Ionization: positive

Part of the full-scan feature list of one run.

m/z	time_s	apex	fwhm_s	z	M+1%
136.064	57	4.8e1	3	-	-
414.048	57	4.3e1	4	-	-
112.054	57	2.9e1	3	-	-
294.014	57	2.8e1	4	-	-
631.155	57	2.2e1	3	-	-
146.097	58	4.2e1	2	-	-
836.131	58	3.9e1	6	-	-
777.136	58	3.1e1	5	-	-
370.084	58	3.0e1	3	-	-
805.179	58	1.1e1	4	-	-
797.149	58	3.2e1	4	-	-
368.007	58	2.2e1	3	-	-
455.122	58	1.0e1	4	-	-
837.147	59	4.4e1	4	1	47
517.014	59	4.4e1	3	-	-
369.013	59	1.1e1	7	-	-
495.022	60	3.4e1	6	-	-
519.011	60	1.0e1	4	-	-
533.072	61	2.5e1	4	-	-
141.964	61	1.8e1	4	-	-
350.002	61	9.1e0	5	-	-
205.953	62	2.3e1	4	-	-
231.977	62	1.4e1	4	-	-
490.195	62	1.2e1	4	-	-
278.975	62	1.0e1	3	-	-
148.065	63	3.8e1	11	-	-
157.017	63	2.2e1	5	-	-
114.972	63	9.1e0	5	-	-
113.968	64	2.0e1	5	-	-
143.965	64	1.6e1	4	-	-
177.965	64	1.0e1	5	-	-
185.014	64	2.8e1	6	-	-
133.065	64	1.5e1	4	-	-
115.045	65	1.6e1	8	-	-
159.954	65	1.4e1	5	-	-
393.996	65	1.3e1	6	-	-
543.139	65	3.5e1	6	-	-
324.981	65	2.0e1	5	-	-
277.035	66	3.5e1	7	-	-
348.079	66	2.5e1	5	-	-
231.978	66	2.4e1	4	-	-
334.982	66	2.0e1	4	-	-
278.985	66	1.6e1	4	-	-
531.067	66	1.5e1	3	-	-
322.977	67	4.4e1	6	-	-
205.953	68	2.8e1	3	-	-
157.019	68	2.0e1	5	-	-
215.972	68	1.0e1	4	-	-
219.098	68	9.1e0	4	-	-
363.005	68	2.0e1	5	-	-
143.957	68	9.1e0	4	-	-
325.047	69	2.6e1	7	-	-
148.062	70	2.1e1	4	-	-
495.012	70	1.5e1	3	-	-
202.958	70	1.1e1	7	-	-
130.973	71	2.7e1	4	-	-
145.976	71	9.1e0	4	-	-
275.996	71	2.8e1	7	-	-
139.032	72	9.2e0	4	-	-
128.955	72	2.7e1	5	-	-
277.105	73	2.0e1	4	-	-
114.974	74	1.3e1	9	-	-
152.061	75	2.5e1	6	-	-
145.935	75	1.0e1	3	-	-
127.047	75	9.2e0	3	-	-
145.969	76	1.6e1	6	-	-
543.085	76	1.6e1	4	-	-
383.090	76	1.4e1	4	-	-
259.970	77	1.2e1	4	-	-
115.045	77	1.1e1	4	-	-
101.024	77	1.4e1	7	-	-
219.098	78	2.5e1	4	-	-
349.993	78	1.2e1	3	-	-
101.049	78	9.1e0	3	-	-
161.098	79	3.3e1	3	-	-
158.967	79	3.5e1	6	-	-
124.042	80	2.2e1	4	-	-
143.968	80	1.4e1	5	-	-
104.112	81	1.7e1	9	-	-
143.036	81	1.1e1	6	-	-
114.975	81	1.1e1	6	-	-
314.975	81	1.0e1	3	-	-
115.045	81	1.2e1	6	-	-
129.026	82	1.4e1	4	-	-
189.047	82	1.0e1	4	-	-
113.024	82	2.1e1	5	-	-
302.975	83	1.8e1	4	-	-
191.026	83	2.3e1	7	-	-
381.084	84	2.3e1	3	-	-
152.064	84	1.1e1	2	-	-
433.970	84	2.5e1	3	-	-
469.968	84	2.2e1	4	-	-
123.059	84	1.3e1	4	-	-
441.013	84	9.1e0	4	-	-
435.971	85	2.9e1	5	-	-
269.978	85	3.6e1	3	-	-
104.055	85	3.2e1	5	-	-
145.018	85	1.8e1	5	-	-
157.013	87	1.2e1	3	-	-
158.963	87	2.8e1	4	-	-
